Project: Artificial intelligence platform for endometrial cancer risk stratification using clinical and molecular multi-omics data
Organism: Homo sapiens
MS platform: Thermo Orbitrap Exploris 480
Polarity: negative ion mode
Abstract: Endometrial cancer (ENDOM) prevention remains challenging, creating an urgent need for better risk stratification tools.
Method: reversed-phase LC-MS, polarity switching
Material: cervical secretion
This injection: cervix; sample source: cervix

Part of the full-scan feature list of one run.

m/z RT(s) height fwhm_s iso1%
296.259 578 5.9e6 3 20
297.243 578 1.8e7 4 21
309.243 578 8.6e6 4 21
238.077 578 4.2e6 60 -
295.264 578 3.8e6 3 15
518.361 578 3.8e6 3 30
492.346 580 3.6e6 3 30
83.025 580 2.0e7 9 -
833.518 580 4.5e6 10 52
365.236 581 6.5e6 3 20
99.926 581 5.7e6 10 -
599.319 582 7.2e7 4 30
375.230 582 1.1e7 4 23
871.580 582 1.6e7 13 52
794.570 582 4.5e6 8 54
868.606 583 8.2e6 7 53
98.939 583 4.8e6 11 -
524.299 584 1.0e7 5 26
390.268 584 1.0e7 4 23
409.262 584 3.4e6 4 25
409.311 585 3.5e6 3 29
367.358 586 6.2e6 5 26
115.921 587 4.8e7 11 -
116.928 587 2.6e7 10 -
139.007 587 1.9e7 72 -
101.934 587 1.1e7 5 -
99.926 587 6.6e6 9 -
374.273 587 6.2e6 4 19
224.062 587 5.5e6 44 -
401.284 587 4.0e6 4 24
96.960 587 3.9e6 13 -
102.932 587 3.4e6 9 -
309.280 588 1.2e7 4 20
1092.856 588 4.2e6 5 73
113.926 588 3.0e6 12 -
283.264 588 1.3e9 5 20
161.913 588 6.9e6 11 -
567.535 588 4.9e6 3 40
134.895 589 6.6e6 6 -
116.921 589 5.6e6 18 -
